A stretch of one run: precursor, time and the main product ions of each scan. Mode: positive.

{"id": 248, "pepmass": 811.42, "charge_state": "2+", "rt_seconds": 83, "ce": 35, "masses": [666.22, 679.81, 680.58, 722.96, 736.76, 737.46, 788.48, 793.64, 1065.54, 1066.46, 1164.44, 1165.49, 1166.58, 1222.52], "heights": [17, 11, 52, 18, 100, 33, 21, 10, 5, 6, 7, 19, 5, 6]}

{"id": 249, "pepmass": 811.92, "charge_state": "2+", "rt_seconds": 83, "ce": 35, "masses": [666.19, 666.88, 680.19, 680.95, 723.47, 728.55, 736.67, 737.41, 788.81, 789.52, 794.10, 1066.52, 1067.51, 1164.69, 1165.50, 1166.47, 1167.58, 1223.51], "heights": [9, 9, 23, 47, 16, 7, 34, 100, 18, 8, 13, 4, 5, 7, 7, 16, 5, 7]}

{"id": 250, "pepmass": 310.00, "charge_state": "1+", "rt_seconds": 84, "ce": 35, "masses": [177.09, 202.08, 204.10, 208.11, 209.19, 244.06, 245.13, 246.05, 247.11, 267.93, 282.01], "heights": [5, 8, 17, 5, 7, 31, 6, 58, 8, 49, 100]}

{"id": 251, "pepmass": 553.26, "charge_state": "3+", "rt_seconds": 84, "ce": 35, "masses": [457.12, 468.02, 489.50, 529.49, 533.87, 538.22, 541.51, 542.16, 575.47, 621.86, 632.01, 676.28, 677.06, 690.48, 691.42, 701.52, 733.05, 746.95], "heights": [20, 13, 13, 13, 14, 17, 17, 21, 39, 26, 57, 20, 19, 100, 15, 22, 20, 17]}

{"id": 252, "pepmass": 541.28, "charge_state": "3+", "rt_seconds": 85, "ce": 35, "masses": [491.34, 497.90, 509.66, 525.72, 680.04, 736.56], "heights": [12, 6, 10, 5, 6, 100]}

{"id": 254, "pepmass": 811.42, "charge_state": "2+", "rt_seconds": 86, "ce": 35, "masses": [666.19, 666.97, 679.91, 680.53, 722.76, 723.53, 736.79, 737.44, 788.40, 789.01, 793.69, 1065.53, 1066.51, 1164.43, 1165.48, 1166.59, 1222.51], "heights": [16, 6, 18, 55, 15, 5, 100, 30, 17, 5, 15, 6, 8, 9, 22, 7, 10]}

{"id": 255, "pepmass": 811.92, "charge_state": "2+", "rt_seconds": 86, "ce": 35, "masses": [666.35, 667.05, 680.03, 680.75, 681.40, 723.15, 728.20, 736.62, 737.42, 788.78, 789.54, 794.10, 1067.45, 1164.47, 1165.41, 1166.48, 1222.52, 1223.57], "heights": [7, 10, 18, 42, 10, 15, 6, 32, 100, 16, 5, 11, 4, 5, 8, 15, 4, 7]}

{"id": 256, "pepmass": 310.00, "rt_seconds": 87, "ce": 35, "masses": [177.13, 202.11, 204.09, 208.11, 209.13, 244.10, 245.23, 246.05, 247.13, 267.91, 281.98], "heights": [6, 10, 17, 5, 5, 28, 6, 55, 9, 48, 100]}

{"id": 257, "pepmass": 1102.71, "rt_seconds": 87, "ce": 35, "masses": [339.20, 485.38, 486.16, 487.25, 505.13, 607.29, 608.19, 647.54, 648.33, 665.27, 666.34, 891.87, 892.61, 893.47, 989.39, 1044.07, 1044.71, 1084.46], "heights": [4, 19, 13, 12, 4, 14, 9, 21, 30, 74, 100, 7, 10, 5, 6, 27, 7, 35]}

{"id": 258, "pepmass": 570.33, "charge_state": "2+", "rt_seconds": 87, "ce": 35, "masses": [482.81, 505.95, 539.53, 541.49, 561.51], "heights": [4, 8, 8, 100, 15]}

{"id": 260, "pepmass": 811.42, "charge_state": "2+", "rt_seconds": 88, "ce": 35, "masses": [666.10, 680.12, 680.93, 722.59, 736.62, 737.41, 788.16, 788.95, 793.58, 1065.43, 1066.46, 1164.54, 1165.56, 1221.51, 1222.55], "heights": [13, 52, 9, 13, 100, 18, 18, 5, 8, 7, 4, 14, 12, 6, 5]}

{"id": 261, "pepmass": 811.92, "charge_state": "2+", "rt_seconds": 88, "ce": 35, "masses": [666.17, 667.08, 680.14, 680.93, 723.21, 728.53, 736.68, 737.46, 788.84, 789.52, 794.10, 996.48, 1066.39, 1164.53, 1165.75, 1166.62, 1222.63, 1223.44], "heights": [8, 15, 21, 48, 20, 10, 33, 100, 19, 10, 10, 5, 5, 6, 12, 15, 5, 6]}

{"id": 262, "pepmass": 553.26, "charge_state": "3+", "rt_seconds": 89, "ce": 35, "masses": [425.83, 451.26, 460.72, 466.44, 533.50, 538.23, 541.78, 575.38, 583.42, 621.62, 631.83, 632.49, 639.07, 676.59, 682.61, 690.50, 701.65, 733.05], "heights": [23, 15, 17, 19, 30, 12, 31, 38, 13, 27, 31, 33, 13, 45, 12, 100, 28, 21]}

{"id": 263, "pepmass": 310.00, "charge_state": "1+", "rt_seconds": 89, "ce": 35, "masses": [176.96, 202.01, 203.99, 209.13, 244.05, 245.08, 246.01, 247.02, 267.93, 282.01], "heights": [7, 9, 20, 5, 27, 7, 55, 8, 48, 100]}

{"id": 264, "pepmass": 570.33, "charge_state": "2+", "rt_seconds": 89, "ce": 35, "masses": [483.00, 505.75, 539.61, 541.51, 561.54], "heights": [6, 6, 6, 100, 12]}

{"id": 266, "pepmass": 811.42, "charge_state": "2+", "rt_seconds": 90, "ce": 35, "masses": [666.30, 679.87, 680.49, 681.40, 722.77, 728.28, 736.78, 737.44, 788.55, 793.67, 802.42, 995.42, 1066.51, 1164.49, 1165.52, 1166.55, 1221.65, 1222.56], "heights": [19, 16, 57, 5, 9, 4, 100, 32, 29, 10, 4, 5, 8, 10, 20, 7, 4, 9]}

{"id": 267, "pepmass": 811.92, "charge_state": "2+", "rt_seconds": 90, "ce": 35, "masses": [666.68, 667.51, 680.68, 723.22, 728.49, 736.77, 737.48, 738.45, 788.98, 794.05, 794.84, 1066.42, 1067.47, 1164.51, 1165.55, 1166.53, 1222.55, 1223.61], "heights": [17, 5, 96, 20, 9, 65, 100, 6, 30, 14, 5, 7, 9, 5, 14, 19, 7, 8]}

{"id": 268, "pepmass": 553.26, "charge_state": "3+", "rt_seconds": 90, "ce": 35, "masses": [425.88, 451.53, 457.08, 527.65, 529.53, 532.47, 538.29, 541.81, 575.49, 621.90, 631.93, 676.49, 681.85, 690.28, 691.00, 701.26, 733.07, 747.02], "heights": [30, 17, 21, 18, 18, 23, 19, 35, 42, 36, 85, 52, 28, 100, 59, 22, 35, 26]}

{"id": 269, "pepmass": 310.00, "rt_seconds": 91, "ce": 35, "masses": [177.11, 202.09, 204.10, 208.18, 209.10, 244.09, 245.29, 246.09, 247.13, 267.94, 282.06], "heights": [5, 8, 20, 5, 5, 28, 9, 53, 7, 52, 100]}

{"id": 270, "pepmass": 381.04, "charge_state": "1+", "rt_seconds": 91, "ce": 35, "masses": [311.97, 313.03], "heights": [34, 100]}

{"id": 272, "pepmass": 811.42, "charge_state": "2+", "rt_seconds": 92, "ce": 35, "masses": [666.19, 679.86, 680.48, 722.82, 723.52, 736.92, 788.46, 793.72, 1065.46, 1066.48, 1164.69, 1165.55, 1222.47], "heights": [11, 9, 37, 10, 4, 100, 18, 9, 5, 5, 8, 13, 5]}

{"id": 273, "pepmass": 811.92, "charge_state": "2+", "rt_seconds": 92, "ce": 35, "masses": [666.68, 680.15, 680.93, 723.20, 723.94, 728.50, 736.77, 737.53, 788.93, 793.68, 794.54, 995.44, 1067.55, 1164.49, 1165.50, 1166.55, 1167.48, 1223.55], "heights": [18, 38, 59, 22, 6, 8, 61, 100, 28, 10, 12, 5, 9, 8, 14, 24, 7, 10]}

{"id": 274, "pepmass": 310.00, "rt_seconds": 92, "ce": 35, "masses": [177.04, 202.11, 204.11, 208.13, 209.12, 244.11, 245.05, 246.06, 247.07, 267.92, 281.97], "heights": [7, 10, 19, 4, 6, 29, 9, 59, 9, 51, 100]}

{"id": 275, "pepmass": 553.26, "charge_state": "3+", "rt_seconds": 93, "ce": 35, "masses": [425.75, 460.65, 481.47, 533.48, 542.14, 547.39, 575.51, 622.03, 631.89, 632.59, 676.38, 677.08, 681.63, 690.27, 690.95, 701.58, 733.00, 747.09], "heights": [17, 25, 30, 38, 54, 18, 46, 20, 57, 47, 40, 32, 23, 100, 92, 47, 28, 30]}

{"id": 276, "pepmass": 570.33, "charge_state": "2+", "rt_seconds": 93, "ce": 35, "masses": [482.98, 505.96, 539.58, 541.53, 561.62], "heights": [5, 7, 8, 100, 13]}

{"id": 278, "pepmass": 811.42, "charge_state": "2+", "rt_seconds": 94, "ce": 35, "masses": [666.24, 666.95, 679.95, 680.58, 722.39, 723.05, 728.17, 736.35, 736.99, 788.50, 793.98, 1065.43, 1066.50, 1164.56, 1165.52, 1166.56, 1222.50], "heights": [13, 5, 19, 48, 4, 15, 7, 21, 100, 23, 6, 4, 8, 7, 18, 5, 8]}

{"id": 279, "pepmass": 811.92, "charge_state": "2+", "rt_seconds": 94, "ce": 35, "masses": [666.70, 680.23, 680.96, 723.36, 737.17, 737.97, 788.98, 794.09, 802.77, 1066.64, 1164.42, 1165.52, 1166.56, 1223.63], "heights": [11, 21, 35, 19, 100, 21, 20, 14, 5, 5, 5, 10, 13, 5]}

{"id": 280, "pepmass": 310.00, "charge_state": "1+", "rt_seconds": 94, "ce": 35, "masses": [176.99, 202.04, 204.09, 208.16, 209.17, 244.06, 245.34, 246.05, 247.17, 267.95, 281.99], "heights": [5, 8, 20, 5, 6, 28, 9, 49, 6, 47, 100]}

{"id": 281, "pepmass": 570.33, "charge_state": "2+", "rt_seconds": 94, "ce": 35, "masses": [482.99, 492.01, 505.80, 539.35, 541.49, 561.51], "heights": [6, 4, 6, 4, 100, 12]}

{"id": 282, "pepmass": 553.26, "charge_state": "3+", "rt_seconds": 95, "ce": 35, "masses": [451.82, 457.14, 468.04, 481.32, 489.82, 519.89, 538.21, 541.87, 575.46, 622.07, 631.83, 676.53, 677.59, 681.78, 690.20, 691.07, 701.22, 732.98], "heights": [19, 37, 34, 34, 32, 19, 28, 86, 62, 50, 63, 43, 20, 18, 100, 46, 29, 31]}

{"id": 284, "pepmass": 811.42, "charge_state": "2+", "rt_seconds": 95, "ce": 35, "masses": [666.28, 680.12, 680.89, 722.71, 728.04, 736.69, 737.45, 788.20, 788.95, 793.14, 793.84, 1065.49, 1066.48, 1164.52, 1165.52, 1166.55, 1221.55, 1222.48], "heights": [17, 42, 13, 10, 6, 100, 21, 17, 5, 5, 6, 5, 7, 11, 17, 4, 5, 7]}

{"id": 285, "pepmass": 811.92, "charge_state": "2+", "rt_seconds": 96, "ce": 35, "masses": [666.11, 667.01, 680.24, 680.94, 722.63, 723.45, 736.69, 737.44, 789.05, 793.74, 794.49, 995.35, 1066.41, 1067.42, 1164.61, 1165.65, 1166.51, 1223.57], "heights": [9, 10, 25, 42, 4, 11, 30, 100, 23, 5, 8, 4, 7, 6, 6, 11, 12, 7]}

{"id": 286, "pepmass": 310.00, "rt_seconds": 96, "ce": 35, "masses": [177.13, 202.03, 204.05, 208.13, 209.11, 244.08, 245.18, 246.07, 247.13, 267.92, 281.96], "heights": [6, 10, 19, 5, 6, 27, 9, 54, 9, 49, 100]}

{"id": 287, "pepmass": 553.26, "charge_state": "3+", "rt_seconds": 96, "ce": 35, "masses": [425.58, 457.00, 460.63, 519.80, 533.23, 538.40, 541.88, 575.52, 621.81, 631.96, 676.55, 681.52, 690.46, 691.40, 701.28, 702.26, 733.15, 746.96], "heights": [11, 18, 14, 15, 13, 21, 46, 38, 25, 54, 34, 12, 100, 14, 20, 14, 30, 19]}

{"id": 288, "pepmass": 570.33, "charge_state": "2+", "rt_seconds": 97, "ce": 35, "masses": [483.04, 491.99, 505.84, 539.54, 541.53, 561.59], "heights": [6, 7, 5, 7, 100, 16]}

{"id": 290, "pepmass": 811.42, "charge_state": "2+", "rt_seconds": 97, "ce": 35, "masses": [666.49, 680.23, 680.96, 722.77, 728.21, 736.89, 737.90, 788.25, 788.93, 793.53, 1066.44, 1164.56, 1165.50, 1222.55], "heights": [11, 43, 12, 12, 5, 100, 5, 10, 7, 13, 7, 7, 14, 6]}

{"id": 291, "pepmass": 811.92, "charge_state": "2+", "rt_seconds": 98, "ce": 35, "masses": [666.60, 667.52, 680.12, 680.93, 722.73, 723.46, 728.95, 736.79, 737.48, 788.96, 793.73, 794.46, 1067.50, 1164.57, 1165.59, 1166.58, 1222.49, 1223.42], "heights": [21, 4, 29, 54, 7, 17, 5, 60, 100, 28, 9, 8, 6, 7, 13, 15, 7, 10]}

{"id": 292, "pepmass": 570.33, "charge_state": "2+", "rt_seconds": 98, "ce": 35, "masses": [483.02, 492.01, 505.78, 539.31, 541.49, 561.29, 561.92], "heights": [7, 5, 6, 6, 100, 8, 5]}

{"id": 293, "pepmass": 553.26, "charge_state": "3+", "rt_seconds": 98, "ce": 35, "masses": [425.90, 451.24, 456.91, 468.16, 533.58, 538.51, 541.76, 575.25, 576.04, 621.91, 632.08, 676.23, 676.95, 681.65, 690.49, 701.54, 733.03, 746.96], "heights": [25, 15, 14, 17, 30, 22, 44, 28, 16, 18, 59, 15, 24, 19, 100, 30, 15, 14]}

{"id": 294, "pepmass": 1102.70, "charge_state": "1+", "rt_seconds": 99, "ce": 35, "masses": [339.09, 357.20, 485.25, 486.21, 504.24, 536.12, 607.58, 608.34, 647.23, 648.20, 665.23, 666.38, 892.42, 893.24, 971.44, 1044.46, 1074.44, 1084.41], "heights": [6, 6, 12, 16, 8, 5, 9, 8, 16, 33, 66, 100, 9, 6, 6, 22, 6, 36]}

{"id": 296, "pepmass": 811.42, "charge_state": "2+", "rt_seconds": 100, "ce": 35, "masses": [666.17, 679.76, 680.49, 722.95, 728.07, 736.91, 788.53, 793.30, 793.93, 1065.46, 1066.46, 1164.49, 1165.49, 1166.51, 1222.49], "heights": [12, 11, 39, 17, 4, 100, 18, 5, 5, 4, 6, 8, 13, 5, 6]}

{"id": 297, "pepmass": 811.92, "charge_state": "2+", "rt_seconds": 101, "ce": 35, "masses": [666.14, 667.01, 680.16, 680.93, 722.85, 723.63, 736.67, 737.41, 788.96, 794.12, 1066.50, 1067.56, 1164.47, 1165.51, 1166.53, 1223.49], "heights": [9, 14, 18, 47, 7, 14, 31, 100, 23, 13, 5, 7, 6, 11, 16, 6]}

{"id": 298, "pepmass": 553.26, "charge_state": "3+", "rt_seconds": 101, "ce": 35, "masses": [425.86, 451.40, 457.05, 460.46, 527.86, 533.59, 538.31, 541.49, 542.21, 575.39, 621.74, 631.96, 676.58, 681.80, 690.51, 701.42, 724.39, 733.04], "heights": [20, 17, 16, 13, 18, 19, 25, 19, 13, 25, 17, 36, 37, 18, 100, 19, 18, 19]}

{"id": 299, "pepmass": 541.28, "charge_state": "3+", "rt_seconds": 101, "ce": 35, "masses": [491.41, 497.65, 509.66, 525.46, 679.98, 736.52], "heights": [14, 4, 8, 4, 6, 100]}

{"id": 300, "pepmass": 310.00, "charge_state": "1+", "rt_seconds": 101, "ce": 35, "masses": [177.10, 202.09, 204.00, 208.13, 209.12, 244.06, 245.20, 246.09, 247.06, 267.95, 281.97], "heights": [5, 11, 20, 5, 6, 27, 9, 62, 9, 54, 100]}

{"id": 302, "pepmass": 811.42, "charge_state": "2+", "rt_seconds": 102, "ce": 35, "masses": [666.50, 680.21, 680.98, 722.71, 727.94, 736.72, 737.44, 788.27, 788.93, 793.32, 794.10, 1065.51, 1066.46, 1164.57, 1165.50, 1166.50, 1221.54, 1222.54], "heights": [14, 58, 15, 13, 7, 100, 28, 18, 6, 9, 6, 5, 6, 13, 17, 5, 4, 8]}

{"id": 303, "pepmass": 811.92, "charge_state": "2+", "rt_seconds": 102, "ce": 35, "masses": [666.15, 666.92, 680.52, 681.38, 723.16, 723.93, 728.43, 736.63, 737.44, 788.76, 789.42, 794.05, 1066.57, 1164.51, 1165.54, 1166.52, 1222.70, 1223.54], "heights": [5, 10, 56, 10, 17, 5, 6, 33, 100, 16, 4, 14, 6, 4, 11, 16, 5, 6]}

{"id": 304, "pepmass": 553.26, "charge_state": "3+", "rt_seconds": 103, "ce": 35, "masses": [425.91, 456.99, 466.39, 519.94, 528.17, 529.37, 533.54, 541.66, 542.41, 575.46, 622.01, 631.98, 676.55, 681.87, 690.52, 701.48, 733.09, 746.96], "heights": [27, 11, 15, 13, 12, 14, 29, 26, 14, 35, 21, 65, 33, 18, 100, 19, 17, 15]}

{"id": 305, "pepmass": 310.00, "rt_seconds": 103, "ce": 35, "masses": [177.12, 202.13, 204.12, 208.10, 209.09, 244.11, 245.21, 246.07, 247.16, 267.94, 281.97], "heights": [6, 9, 18, 4, 5, 28, 7, 55, 8, 54, 100]}

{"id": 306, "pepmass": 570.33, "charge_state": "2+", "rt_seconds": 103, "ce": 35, "masses": [482.85, 492.08, 506.05, 539.34, 541.50, 561.50], "heights": [5, 5, 9, 4, 100, 11]}

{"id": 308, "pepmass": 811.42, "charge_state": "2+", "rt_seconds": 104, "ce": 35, "masses": [666.39, 679.82, 680.45, 723.00, 728.19, 736.91, 737.92, 788.49, 793.81, 1066.53, 1164.64, 1165.56, 1166.52, 1221.55, 1222.57], "heights": [13, 11, 45, 10, 5, 100, 4, 22, 4, 7, 8, 13, 5, 4, 7]}

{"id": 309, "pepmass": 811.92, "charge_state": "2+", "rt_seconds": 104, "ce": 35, "masses": [666.76, 680.16, 680.96, 723.10, 723.95, 728.53, 736.83, 737.55, 788.79, 789.48, 793.95, 1066.45, 1067.50, 1164.47, 1165.48, 1166.47, 1167.54, 1223.54], "heights": [18, 35, 74, 20, 6, 6, 75, 100, 26, 7, 15, 7, 7, 8, 16, 23, 6, 7]}

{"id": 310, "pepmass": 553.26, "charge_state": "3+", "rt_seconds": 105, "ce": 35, "masses": [425.88, 456.98, 481.32, 504.44, 532.01, 538.36, 541.73, 575.30, 621.67, 622.49, 630.72, 632.13, 676.24, 677.03, 681.63, 690.34, 701.46, 732.99], "heights": [18, 13, 14, 17, 21, 25, 20, 24, 22, 15, 13, 40, 33, 18, 16, 100, 21, 20]}

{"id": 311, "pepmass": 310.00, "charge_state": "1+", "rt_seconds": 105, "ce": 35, "masses": [177.12, 201.99, 203.98, 208.10, 209.20, 244.10, 245.28, 246.08, 247.15, 267.40, 268.11, 281.97], "heights": [6, 10, 18, 4, 6, 30, 11, 49, 7, 5, 43, 100]}

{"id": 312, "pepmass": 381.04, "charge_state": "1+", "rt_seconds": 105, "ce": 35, "masses": [311.99, 312.98], "heights": [31, 100]}

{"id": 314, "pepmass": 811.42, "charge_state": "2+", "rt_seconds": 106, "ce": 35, "masses": [666.38, 680.22, 680.94, 722.97, 728.00, 736.77, 737.43, 788.42, 793.21, 793.84, 1065.40, 1066.43, 1164.77, 1165.56, 1166.61, 1221.73, 1222.61], "heights": [15, 47, 14, 14, 7, 100, 30, 21, 6, 7, 4, 8, 11, 17, 5, 4, 8]}

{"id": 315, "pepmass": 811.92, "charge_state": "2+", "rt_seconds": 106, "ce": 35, "masses": [666.65, 680.16, 680.97, 722.78, 723.51, 728.09, 736.67, 737.46, 789.03, 793.81, 794.55, 1066.45, 1067.56, 1164.75, 1165.57, 1166.50, 1222.54, 1223.53], "heights": [16, 25, 44, 6, 13, 4, 27, 100, 20, 7, 5, 5, 5, 8, 9, 14, 4, 7]}

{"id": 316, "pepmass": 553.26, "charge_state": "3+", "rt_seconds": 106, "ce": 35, "masses": [425.79, 451.30, 529.49, 533.57, 538.49, 541.85, 575.45, 621.76, 630.61, 631.73, 632.55, 676.27, 677.17, 690.45, 691.45, 701.54, 733.60, 747.14], "heights": [21, 14, 22, 25, 20, 36, 41, 18, 16, 42, 29, 18, 15, 100, 23, 23, 17, 19]}

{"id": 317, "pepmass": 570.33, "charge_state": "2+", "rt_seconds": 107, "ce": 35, "masses": [491.84, 505.80, 539.39, 541.49, 561.32, 561.99], "heights": [4, 5, 4, 100, 8, 4]}

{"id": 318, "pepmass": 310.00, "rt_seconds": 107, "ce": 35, "masses": [177.06, 202.03, 204.07, 208.07, 209.15, 244.04, 245.22, 246.05, 247.14, 267.98, 282.09], "heights": [6, 9, 20, 7, 5, 32, 8, 57, 7, 52, 100]}

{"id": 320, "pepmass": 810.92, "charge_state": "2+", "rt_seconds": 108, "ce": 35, "masses": [666.01, 680.02, 722.61, 727.63, 736.56, 737.42, 788.03, 793.54, 1065.46, 1164.47, 1165.45, 1221.55, 1222.57], "heights": [13, 53, 14, 6, 100, 6, 16, 6, 8, 19, 9, 7, 5]}

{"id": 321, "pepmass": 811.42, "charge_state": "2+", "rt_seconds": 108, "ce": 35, "masses": [665.77, 666.54, 680.17, 681.01, 722.97, 727.82, 728.52, 736.73, 737.40, 788.52, 793.66, 802.08, 1065.49, 1066.49, 1164.53, 1165.51, 1166.55, 1222.48], "heights": [5, 15, 58, 20, 19, 5, 5, 100, 43, 26, 14, 5, 6, 9, 7, 23, 7, 9]}

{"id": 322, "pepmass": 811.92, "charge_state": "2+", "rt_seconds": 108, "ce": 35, "masses": [666.08, 666.87, 679.96, 680.70, 681.44, 723.13, 728.54, 736.83, 737.52, 788.80, 794.21, 1066.42, 1067.45, 1164.66, 1165.57, 1166.53, 1222.48, 1223.49], "heights": [10, 15, 13, 61, 11, 19, 9, 63, 100, 25, 15, 7, 6, 9, 14, 18, 6, 7]}

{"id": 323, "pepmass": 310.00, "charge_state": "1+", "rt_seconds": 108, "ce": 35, "masses": [177.12, 202.03, 204.02, 208.06, 209.12, 244.07, 245.08, 246.05, 247.12, 267.93, 282.00], "heights": [4, 8, 17, 4, 6, 27, 6, 58, 7, 47, 100]}

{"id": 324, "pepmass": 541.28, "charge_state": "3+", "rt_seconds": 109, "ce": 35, "masses": [491.22, 509.65, 679.95, 736.54], "heights": [15, 7, 6, 100]}

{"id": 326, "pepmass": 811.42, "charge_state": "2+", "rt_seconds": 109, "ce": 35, "masses": [665.73, 666.53, 680.12, 680.97, 722.74, 727.67, 728.45, 736.65, 737.37, 788.21, 793.57, 1065.48, 1066.44, 1164.47, 1165.50, 1166.54, 1221.52, 1222.50], "heights": [5, 10, 55, 12, 15, 5, 4, 100, 18, 18, 9, 6, 6, 15, 13, 4, 5, 7]}

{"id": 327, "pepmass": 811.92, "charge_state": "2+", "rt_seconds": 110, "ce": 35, "masses": [666.18, 666.98, 680.16, 680.79, 681.50, 723.52, 728.67, 737.10, 737.91, 788.77, 789.53, 794.05, 1066.48, 1164.49, 1165.63, 1166.55, 1222.62, 1223.58], "heights": [5, 12, 20, 33, 9, 12, 6, 100, 24, 15, 6, 14, 5, 5, 12, 14, 5, 6]}

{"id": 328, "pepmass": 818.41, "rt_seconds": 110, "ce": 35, "masses": [472.16, 571.33, 665.94, 679.95, 687.61, 722.57, 727.58, 736.51, 744.16, 777.76, 778.47, 786.54, 801.09], "heights": [6, 6, 17, 46, 10, 14, 4, 70, 17, 37, 16, 100, 17]}

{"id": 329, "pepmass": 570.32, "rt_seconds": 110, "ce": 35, "masses": [482.90, 505.78, 539.58, 541.48, 561.54], "heights": [5, 7, 7, 100, 14]}

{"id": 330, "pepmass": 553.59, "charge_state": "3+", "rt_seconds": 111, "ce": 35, "masses": [425.91, 451.41, 457.08, 460.85, 481.18, 533.85, 541.85, 575.38, 621.73, 631.99, 676.53, 677.63, 681.67, 690.27, 690.95, 701.53, 733.11, 747.05], "heights": [26, 22, 28, 21, 21, 21, 59, 50, 27, 100, 50, 22, 32, 67, 75, 31, 46, 22]}

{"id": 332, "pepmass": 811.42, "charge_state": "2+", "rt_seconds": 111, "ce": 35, "masses": [666.20, 680.19, 680.96, 722.76, 723.55, 728.13, 736.86, 737.98, 788.43, 793.61, 1066.48, 1164.45, 1165.49, 1221.71, 1222.60], "heights": [12, 37, 14, 10, 6, 4, 100, 5, 21, 8, 6, 6, 16, 6, 5]}

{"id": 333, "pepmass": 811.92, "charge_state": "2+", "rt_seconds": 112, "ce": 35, "masses": [666.13, 666.76, 680.14, 680.93, 722.83, 723.53, 728.75, 736.77, 737.55, 788.76, 789.49, 794.25, 1066.50, 1067.54, 1164.55, 1165.51, 1166.51, 1223.49], "heights": [6, 12, 23, 42, 7, 14, 7, 38, 100, 24, 5, 10, 5, 4, 7, 15, 17, 7]}

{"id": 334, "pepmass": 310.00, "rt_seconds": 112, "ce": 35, "masses": [177.10, 202.10, 204.08, 208.27, 209.17, 244.17, 245.12, 246.14, 247.16, 267.92, 282.06], "heights": [7, 7, 24, 5, 6, 28, 5, 64, 9, 53, 100]}

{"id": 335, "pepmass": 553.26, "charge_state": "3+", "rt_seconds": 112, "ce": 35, "masses": [425.73, 451.31, 457.11, 481.39, 529.47, 538.33, 541.64, 575.42, 621.66, 631.96, 676.26, 677.01, 681.52, 690.48, 691.38, 701.52, 732.76, 733.43], "heights": [17, 18, 29, 15, 15, 14, 39, 51, 18, 54, 25, 17, 17, 100, 16, 20, 16, 17]}

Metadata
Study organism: Spinacia oleracea
MS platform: LTQ-FT (Thermo Fisher Scientific)
This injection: tissue: leaf; organism: Spinacia oleracea; cultivar: Kurohaminstarland
Data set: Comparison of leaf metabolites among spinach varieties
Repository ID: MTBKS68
